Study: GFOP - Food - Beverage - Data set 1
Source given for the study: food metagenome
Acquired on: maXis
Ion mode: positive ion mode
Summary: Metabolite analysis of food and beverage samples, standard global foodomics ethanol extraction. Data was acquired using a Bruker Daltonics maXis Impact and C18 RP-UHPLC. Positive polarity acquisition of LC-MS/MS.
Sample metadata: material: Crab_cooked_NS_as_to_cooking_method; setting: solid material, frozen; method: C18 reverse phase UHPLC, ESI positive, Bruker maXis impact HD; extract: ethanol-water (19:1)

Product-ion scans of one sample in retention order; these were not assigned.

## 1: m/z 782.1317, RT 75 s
144.0816 <100>
622.0311 <28>
161.1071 <24>
145.0823 <9>
162.1099 <5>
623.0249 <4>

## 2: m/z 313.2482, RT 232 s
313.2495 <100>
149.0598 <44>
149.0129 <14>
105.0336 <9>
167.0240 <4>
131.0063 <4>
95.0868 <3>
252.2354 <2>

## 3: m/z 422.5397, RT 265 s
131.0017 <100>
149.0123 <64>
167.0251 <26>
112.9924 <16>

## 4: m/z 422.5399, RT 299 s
131.0019 <100>
149.0135 <96>
167.0260 <44>
223.0524 <39>

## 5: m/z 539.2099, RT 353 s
539.2098 <100>
184.0744 <14>
104.1085 <5>
341.1185 <4>

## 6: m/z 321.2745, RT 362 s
209.1506 <100>
210.1537 <15>
321.2779 <11>
127.0724 <5>
167.0226 <3>
139.0734 <3>
149.0129 <3>
246.9817 <3>

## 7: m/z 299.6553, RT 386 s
284.2895 <100>
280.2674 <84>
250.2522 <73>
131.0003 <70>
88.0753 <57>
95.0889 <54>
149.0076 <52>
104.1063 <51>

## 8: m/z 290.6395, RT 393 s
184.0746 <100>
216.9783 <40>
104.1069 <39>
198.9675 <31>
180.9586 <24>
124.9998 <23>
190.9640 <21>
154.9413 <21>
172.9517 <17>
131.0033 <17>
112.9904 <16>
136.9311 <12>
162.9468 <12>
86.0975 <12>
210.9666 <10>
167.0238 <9>
192.9569 <8>
149.0103 <8>
91.0562 <8>
139.0276 <7>
167.0461 <6>
185.0755 <6>
258.0429 <6>
228.9752 <6>
240.0303 <6>
254.9941 <5>
234.9889 <5>
163.0171 <4>

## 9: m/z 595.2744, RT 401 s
595.2719 <100>
283.0969 <3>

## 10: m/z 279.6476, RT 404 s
184.0761 <100>
189.0564 <71>
154.9421 <60>
125.0004 <57>
131.0505 <48>
190.9627 <31>
104.1064 <30>
216.9771 <30>
172.9516 <29>
136.9302 <24>
198.9705 <23>
147.0431 <22>
137.0609 <22>
240.0995 <18>
181.0235 <17>
159.0439 <15>
239.0948 <15>
86.0993 <15>
180.9545 <14>
165.0063 <13>
228.9795 <13>
169.0567 <12>
139.0309 <12>
190.0560 <12>
257.1039 <12>

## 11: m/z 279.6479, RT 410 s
184.0743 <100>
104.1071 <48>
198.9675 <29>
216.9790 <28>
112.9923 <21>
172.9545 <20>
149.0128 <20>
162.9478 <20>
125.0014 <19>
136.9326 <19>
180.9577 <19>
154.9419 <18>
131.0013 <17>
190.9628 <17>
189.0555 <17>
228.9793 <15>
139.0294 <14>
133.0662 <13>
210.9674 <13>
217.9832 <8>
86.0991 <7>
118.9209 <6>
240.0998 <6>
234.9896 <6>
95.0867 <5>
167.0249 <5>
81.0731 <5>
246.9892 <5>

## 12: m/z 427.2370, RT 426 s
335.1899 <100>
353.2010 <84>
336.1947 <17>
317.1759 <13>
354.2061 <12>
133.0639 <5>
337.1930 <5>
167.0214 <4>

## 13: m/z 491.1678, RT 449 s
491.1693 <100>
343.1528 <10>

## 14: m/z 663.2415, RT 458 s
663.2400 <100>
622.0247 <25>
184.0686 <4>
623.0471 <3>
515.2239 <2>
540.0115 <2>

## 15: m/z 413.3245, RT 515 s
413.3245 <100>
337.2039 <11>
319.1958 <3>
355.2161 <3>

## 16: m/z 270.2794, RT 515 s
270.2792 <100>
228.2320 <11>

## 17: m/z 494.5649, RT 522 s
494.5648 <100>
478.3283 <4>
492.5481 <4>
339.2214 <3>

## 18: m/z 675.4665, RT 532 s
675.4639 <100>
575.5032 <14>
577.5140 <8>
365.1342 <5>
576.5137 <5>
337.1109 <5>
578.5176 <4>
285.2725 <4>

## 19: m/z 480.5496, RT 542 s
480.5497 <100>
365.1104 <5>

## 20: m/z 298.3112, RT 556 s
298.3098 <100>
256.2649 <14>
102.0897 <3>

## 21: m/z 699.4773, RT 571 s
699.4779 <100>
603.5353 <26>
601.5190 <20>
599.5104 <12>
600.5055 <8>
184.0710 <8>
602.5190 <7>
604.5391 <6>
576.5074 <5>
163.1490 <5>
121.1007 <5>
621.4286 <4>
505.3372 <4>

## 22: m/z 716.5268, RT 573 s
575.5023 <100>
576.5086 <51>
308.2943 <42>
184.0729 <19>
577.5139 <19>
337.2776 <15>
306.2800 <12>
239.2387 <7>
313.2724 <6>
309.3018 <5>
578.5229 <5>
81.0719 <5>
123.1204 <5>

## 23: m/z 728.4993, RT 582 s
728.4952 <100>
184.0735 <96>
466.5285 <8>
117.0923 <7>
447.2903 <4>
365.1081 <4>
185.0790 <4>

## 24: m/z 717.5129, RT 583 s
575.5042 <100>
308.2957 <60>
576.5074 <40>
306.2791 <23>
577.5242 <20>
184.0739 <19>
117.0922 <17>
309.2982 <13>
389.2503 <12>
599.5034 <12>
313.2726 <11>
505.3394 <9>
447.2922 <9>
263.2403 <9>
175.1343 <8>
621.4083 <8>
331.2090 <7>
603.5303 <7>
239.2364 <7>
563.3788 <7>
337.2755 <7>
601.5178 <6>
679.4619 <6>
186.1200 <6>

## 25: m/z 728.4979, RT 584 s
728.4964 <100>
184.0741 <71>
447.3012 <5>
175.1335 <4>
389.2536 <4>
233.1726 <3>
466.5344 <3>

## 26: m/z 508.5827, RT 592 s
508.5803 <100>
203.0523 <4>
506.5686 <4>

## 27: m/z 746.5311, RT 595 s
184.0737 <100>
605.5482 <52>
603.5290 <44>
306.2786 <36>
602.5255 <26>
604.5324 <18>
308.2923 <17>
606.5500 <16>
447.2902 <11>
601.5179 <8>
621.4219 <7>
341.3062 <7>
563.3759 <6>
307.2901 <6>
505.3347 <6>
310.3101 <6>
309.2981 <6>
117.0910 <5>
185.0771 <5>
175.1309 <5>
389.2477 <5>
265.2487 <4>
743.5760 <4>
331.2105 <4>
109.1034 <4>
607.5602 <4>
575.5024 <4>
95.0862 <4>

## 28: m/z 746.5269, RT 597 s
184.0741 <100>
603.5337 <48>
605.5491 <44>
306.2799 <38>
602.5192 <25>
606.5546 <19>
604.5372 <19>
308.2929 <17>
185.0779 <11>
307.2808 <11>
601.5189 <9>
743.5770 <8>
575.5035 <8>
117.0922 <7>
563.3804 <7>
310.3075 <6>
447.2899 <6>
505.3316 <6>
339.2907 <5>
389.2544 <5>
175.1358 <5>
743.4603 <4>
115.0768 <4>
313.2741 <4>
265.2586 <4>
341.3010 <4>
744.5502 <4>
621.4215 <4>

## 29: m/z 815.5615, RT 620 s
184.0736 <100>
815.5604 <96>
813.6167 <6>
447.2888 <4>
337.1069 <4>
812.6144 <4>
185.0742 <4>
389.2551 <3>
505.3316 <3>
563.3799 <3>
737.5016 <3>
186.1242 <2>
679.4554 <2>
621.4119 <2>
175.1339 <2>
673.6113 <2>

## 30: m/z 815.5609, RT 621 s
184.0738 <100>
815.5596 <66>
185.0752 <6>
812.6124 <3>
563.3763 <3>
813.6323 <2>
186.1252 <2>
621.4299 <2>

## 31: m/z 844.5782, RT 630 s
844.5801 <100>
389.2511 <7>
186.1244 <6>
621.4155 <5>
563.3889 <5>
447.2934 <4>
737.4954 <4>
679.4711 <4>
505.3339 <3>
157.0992 <3>
175.1323 <2>
184.0769 <2>
795.5544 <2>
506.3426 <2>
622.4279 <2>
448.3016 <2>
331.2080 <2>
738.4971 <2>

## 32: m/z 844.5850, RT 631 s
844.5820 <100>
184.0745 <5>
447.2928 <4>
679.4579 <4>
563.3796 <4>
389.2466 <4>
117.0924 <3>
505.3358 <3>
186.1249 <3>
157.0997 <3>
313.2010 <3>
621.4181 <3>
842.6040 <2>
331.2102 <2>
157.1249 <2>
680.4771 <2>
796.5390 <2>
795.5442 <2>
738.5161 <2>
197.1162 <2>
737.4988 <2>
175.1341 <1>
575.5134 <1>
843.0737 <1>

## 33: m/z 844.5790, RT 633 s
844.5805 <100>
563.3751 <5>
389.2484 <3>
679.4614 <3>
505.3318 <3>
737.5029 <3>
117.0935 <3>
447.2918 <2>
621.4279 <2>
445.2778 <2>
157.1120 <2>
429.2807 <1>

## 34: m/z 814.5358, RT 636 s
184.0738 <100>
814.5332 <83>
200.1206 <5>
475.2956 <4>
707.4491 <4>
812.6154 <4>
649.4207 <4>
185.0750 <4>
531.4070 <4>
591.3746 <4>
417.2483 <3>
533.3289 <3>
87.0452 <3>
534.3174 <3>

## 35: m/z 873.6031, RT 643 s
873.5987 <100>
117.0928 <6>
737.5033 <5>
115.0753 <4>
447.2930 <4>
679.4587 <4>
389.2551 <4>
157.1049 <3>
563.3710 <3>
795.5309 <3>
621.4234 <3>
505.3389 <3>
186.1279 <2>
680.4584 <2>
853.5867 <2>
523.4653 <2>
175.1329 <2>
575.5043 <2>
577.5244 <2>
597.4951 <2>

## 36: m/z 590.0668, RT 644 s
590.0634 <100>
587.5521 <12>
505.3323 <11>
559.0255 <11>
447.2919 <9>

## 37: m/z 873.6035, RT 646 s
873.6011 <100>
447.2889 <6>
186.1236 <4>
563.3755 <4>
621.4233 <4>
505.3285 <3>
117.0902 <3>
597.4844 <3>
679.4639 <3>
175.1340 <2>
389.2471 <2>
157.1232 <2>
506.3406 <2>
853.5833 <2>
795.5452 <2>
99.0809 <2>
796.5652 <2>
564.3793 <2>
622.4135 <2>
737.4982 <2>
135.1173 <2>

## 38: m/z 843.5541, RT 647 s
843.5544 <100>
649.4188 <7>
87.0454 <7>
591.3777 <6>
417.2485 <5>
475.2848 <4>
841.5492 <4>
707.4736 <4>
533.3190 <4>
200.1180 <4>

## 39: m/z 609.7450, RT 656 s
609.7480 <100>
505.3331 <8>
310.3150 <6>
297.2922 <6>
447.2992 <5>
327.3352 <5>
563.3741 <5>
607.5178 <5>
607.4134 <4>
282.3101 <4>
389.2440 <4>

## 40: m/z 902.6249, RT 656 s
902.6222 <100>
899.7659 <7>
900.7727 <5>
157.1050 <5>
186.1221 <5>
563.3737 <5>
679.4601 <4>
599.5104 <4>
737.5114 <4>
621.4257 <4>
175.1346 <4>
853.5771 <3>
505.3372 <3>
233.1770 <3>
215.1478 <3>
900.6553 <3>
389.2538 <3>
601.5288 <3>
445.2776 <2>
795.5490 <2>
577.5231 <2>
854.5916 <2>

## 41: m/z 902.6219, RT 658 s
902.6221 <100>
899.7652 <7>
447.2932 <5>
737.5081 <5>
563.3765 <5>
900.7687 <5>
621.4274 <5>
679.4573 <4>
795.5468 <4>
337.1705 <4>
389.2504 <4>
599.5054 <3>
233.1748 <3>
186.1241 <3>
505.3338 <3>
117.0907 <3>
853.5879 <3>
622.4155 <3>
175.1326 <3>
339.1624 <2>
577.5255 <2>
600.5072 <2>
900.1448 <2>
331.2017 <2>
157.1017 <2>
601.5171 <2>
796.5400 <2>
900.6376 <2>

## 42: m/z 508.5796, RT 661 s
508.5805 <100>
506.5327 <5>
505.3280 <3>

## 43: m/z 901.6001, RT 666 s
901.5954 <100>
899.7586 <8>
707.4520 <6>
475.2864 <5>
591.3764 <5>
823.5416 <5>
765.4971 <4>
649.4041 <4>
117.0918 <4>
599.5051 <4>
899.6019 <4>
417.2436 <4>
533.3223 <3>
101.1003 <3>
87.0459 <3>
99.0809 <2>
157.1224 <2>
589.3596 <2>
601.5174 <2>
115.0758 <2>

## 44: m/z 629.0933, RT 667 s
629.0955 <100>
563.3740 <7>
621.4217 <5>

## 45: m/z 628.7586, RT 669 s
628.7579 <100>
447.2943 <8>
389.2530 <4>

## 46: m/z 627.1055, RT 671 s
624.0359 <100>
380.2479 <11>
447.2911 <10>
624.3824 <9>
467.2987 <8>
625.0349 <8>
563.3863 <8>
560.0264 <8>
625.3099 <8>
438.2850 <8>
542.0005 <7>
621.4221 <7>

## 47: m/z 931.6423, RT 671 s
931.6443 <100>
505.3363 <5>
795.5421 <5>
157.1205 <5>
679.4608 <4>
737.4977 <3>
117.0903 <3>
563.3785 <3>
186.1240 <3>
447.3051 <3>
853.5953 <2>
389.2538 <2>
599.5045 <2>
854.5827 <2>
929.1629 <2>
233.1757 <2>
331.2171 <2>
215.1549 <2>
337.1550 <2>
273.1906 <2>
680.4672 <2>

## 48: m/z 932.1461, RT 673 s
932.1432 <100>
930.6196 <38>
599.5033 <6>
186.1241 <5>
795.5362 <5>
737.4990 <4>
175.1336 <4>
563.3796 <4>
679.4567 <4>
738.5118 <3>
157.1242 <3>
447.3039 <3>
621.4169 <3>
505.3247 <3>
117.0903 <3>
157.1045 <2>
235.1660 <2>
487.3336 <2>

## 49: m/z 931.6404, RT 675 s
931.6329 <100>
417.2479 <6>
929.1454 <6>
649.4172 <6>
533.3359 <5>
233.1724 <5>
175.1355 <5>
621.4154 <4>
475.2892 <4>
707.4619 <4>
200.1198 <4>
679.4648 <4>
928.6456 <4>
87.0439 <4>
447.2933 <4>
824.5423 <3>
765.4912 <3>
186.1232 <3>
117.0914 <3>
563.3638 <3>
737.4983 <3>
928.1219 <3>
577.5207 <3>
881.5975 <2>
157.1263 <2>
448.3041 <2>
505.3305 <2>

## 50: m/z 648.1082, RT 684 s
648.1056 <100>
337.1056 <14>
438.2942 <6>
525.3517 <5>
389.2621 <4>
467.8063 <4>
447.2931 <4>
409.2616 <3>

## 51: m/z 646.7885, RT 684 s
447.2964 <100>
337.1045 <80>
621.4135 <61>
505.3412 <55>
438.2927 <50>
380.7537 <49>
389.2600 <45>
313.1969 <43>
467.3080 <42>
